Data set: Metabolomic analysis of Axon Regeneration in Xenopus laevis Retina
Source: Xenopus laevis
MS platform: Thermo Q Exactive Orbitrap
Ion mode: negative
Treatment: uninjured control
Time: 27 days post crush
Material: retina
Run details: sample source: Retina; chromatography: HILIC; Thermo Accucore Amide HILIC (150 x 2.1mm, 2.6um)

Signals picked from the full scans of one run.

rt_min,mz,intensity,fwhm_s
8.14,127.000,4.2e3,6
8.14,154.918,2.7e3,22
8.14,257.919,2.0e3,17
8.16,180.972,2.3e4,6
8.16,132.867,2.0e4,4
8.16,170.870,1.8e4,16
8.16,190.928,1.7e4,21
8.16,248.960,1.2e4,7
8.16,238.932,4.9e3,21
8.16,166.832,4.6e3,13
8.16,384.936,2.7e3,21
8.16,179.902,2.3e3,17
8.16,124.006,2.2e3,17
8.16,187.860,1.9e3,17
8.16,162.912,1.6e3,24
8.21,129.975,2.4e3,26
8.21,160.915,2.4e3,25
8.21,157.011,1.6e3,8
8.25,87.724,1.6e3,7
8.26,82.971,1.7e4,4
8.26,105.018,1.4e4,7
8.26,208.064,1.4e4,4
8.26,92.006,1.2e4,10
8.26,134.864,7.3e3,4
8.26,89.023,4.6e3,10
8.26,210.061,4.6e3,26
8.26,218.093,4.0e3,8
8.26,94.924,3.9e3,7
8.26,158.990,2.7e3,4
8.26,256.049,1.6e3,16
8.28,82.953,7.5e3,10
8.28,96.959,5.3e3,8
8.28,92.927,4.5e3,7
8.28,93.007,4.0e3,6
8.28,84.950,2.3e3,7
8.28,107.993,2.1e3,12
8.28,87.721,1.8e3,20
8.30,789.471,1.7e3,19
8.32,180.972,1.8e4,4
8.32,91.004,2.5e3,5
8.32,789.444,1.6e3,13
8.33,248.960,8.6e3,7
8.35,212.979,1.6e3,10
8.35,262.976,1.5e3,5
8.39,87.716,1.8e3,15
8.40,160.841,2.2e4,3
8.46,160.842,1.9e4,7
8.49,172.087,2.5e4,5
8.54,102.956,7.4e3,7
8.54,170.870,5.5e3,9
8.54,174.955,4.5e3,8
8.54,93.007,2.8e3,10
8.54,235.084,2.4e3,8
8.56,172.087,2.1e4,4
8.56,180.972,1.8e4,5
8.56,132.867,1.4e4,3
8.56,248.961,1.2e4,6
8.56,208.064,1.1e4,9
8.56,134.864,9.4e3,8
8.56,208.934,9.2e3,7
8.56,170.943,6.5e3,9
8.56,128.959,6.0e3,4
8.56,242.943,2.3e3,15
8.67,180.972,1.9e4,4
8.67,132.867,1.7e4,3
8.67,190.928,1.0e4,6
8.67,134.865,6.3e3,6
8.67,119.946,2.6e3,7
8.70,87.720,1.9e3,7
8.77,162.838,1.9e4,4
8.79,87.717,1.8e3,5
8.82,180.972,2.2e4,4
8.82,190.928,1.2e4,7
8.82,87.717,1.6e3,24
8.87,172.087,2.8e4,3
8.87,132.867,1.9e4,7
8.87,248.960,1.5e4,4
8.87,134.864,1.2e4,5
8.87,208.934,1.1e4,16
8.87,238.932,6.4e3,9
8.87,316.948,5.9e3,7
8.87,119.946,2.7e3,15
8.87,130.956,1.7e3,14
8.87,118.930,1.7e3,17
8.87,452.923,1.6e3,19
8.89,105.018,1.8e4,3
8.89,82.971,1.6e4,5
8.89,82.953,8.1e3,5
8.89,104.953,4.4e3,10
8.89,96.959,2.7e3,17
8.93,789.444,1.7e3,20
8.94,174.955,9.5e3,17
8.94,92.927,5.7e3,7
8.94,119.034,5.2e3,12
8.94,94.924,3.5e3,12
8.94,84.950,3.4e3,14
8.94,264.935,2.6e3,18
8.94,137.008,2.5e3,10
8.94,330.964,2.1e3,12
8.98,180.972,3.5e4,5
8.98,170.870,2.1e4,10
8.98,208.064,2.1e4,5
8.98,190.928,1.9e4,13
8.98,134.864,1.7e4,5
8.98,248.961,1.5e4,5
8.98,158.846,1.3e4,20
8.98,172.867,1.3e4,20
8.98,158.978,1.2e4,6
8.98,128.959,1.1e4,5
8.98,170.944,8.9e3,15
8.98,180.899,8.0e3,20
8.98,166.832,7.2e3,20
8.98,210.061,6.7e3,19
8.98,204.944,6.6e3,13
8.98,316.948,6.4e3,5
8.98,136.862,5.4e3,15
8.98,235.084,5.0e3,10
8.98,113.988,4.7e3,6
8.98,218.093,4.2e3,22
8.98,421.227,4.1e3,13
8.98,172.993,4.0e3,14
8.98,196.947,3.7e3,16
8.98,242.944,3.5e3,14
8.98,262.976,3.0e3,9
8.98,75.007,1.7e3,15
8.98,286.081,1.6e3,9
8.98,186.103,1.4e3,10
9.05,80.974,3.2e4,4
9.05,132.867,2.6e4,4
9.05,170.870,2.0e4,15
9.05,248.960,1.9e4,4
9.05,208.064,1.9e4,4
9.05,105.018,1.8e4,4
9.05,158.978,1.7e4,4
9.05,128.959,1.4e4,4
9.05,170.943,1.1e4,4
9.05,127.000,1.0e4,5
9.05,316.948,7.2e3,4
9.05,238.932,6.4e3,5
9.05,226.966,5.8e3,6
9.05,129.975,4.8e3,17
9.05,194.988,3.7e3,20
9.14,80.974,3.6e4,4
9.14,208.064,1.6e4,4
9.14,102.956,1.4e4,4
9.14,82.971,1.4e4,5
9.14,158.978,1.0e4,4
9.14,134.864,8.6e3,6
9.14,128.959,5.4e3,4
9.14,127.000,4.4e3,4
9.22,180.972,2.4e4,3
9.22,170.944,6.8e3,10
9.24,172.087,2.5e4,12
9.24,82.953,6.1e3,12
9.29,789.491,1.5e3,21
9.33,102.956,1.5e4,4
9.33,93.007,4.5e3,8
9.33,94.989,3.4e3,10
9.33,96.959,2.3e3,20
9.33,105.959,1.6e3,15
9.36,180.972,2.7e4,7
9.36,132.867,1.6e4,6
9.36,170.870,1.6e4,9
9.36,128.959,9.8e3,5
9.36,172.867,9.0e3,9
9.36,127.000,9.0e3,7
9.36,158.846,8.6e3,13
9.36,170.944,7.1e3,15
9.36,180.899,5.9e3,12
9.36,136.862,5.8e3,5
9.36,204.944,5.4e3,18
9.36,172.993,5.2e3,7
9.36,184.886,3.7e3,10
9.36,189.931,3.7e3,9
9.36,238.932,3.5e3,9
9.36,148.949,3.2e3,8
9.36,186.883,2.9e3,4
9.36,196.946,2.8e3,9
9.36,129.975,2.8e3,13
9.36,330.964,2.7e3,15
9.36,172.941,2.4e3,20
9.36,192.928,2.2e3,8
9.36,326.904,2.2e3,10
9.36,119.946,2.1e3,8
9.36,174.864,1.7e3,5
9.36,164.947,1.5e3,6
9.36,240.929,1.4e3,14
9.38,190.928,1.6e4,6
9.38,158.978,1.4e4,7
9.38,316.948,6.2e3,7
9.38,119.034,6.2e3,8
9.38,258.916,5.0e3,16
9.38,218.093,3.8e3,23
9.38,208.934,3.7e3,10
9.38,194.988,3.2e3,19
9.38,173.091,3.2e3,15
9.38,107.993,3.2e3,9
9.38,182.896,2.4e3,8
9.38,244.985,1.4e3,22
9.40,105.018,3.4e4,8
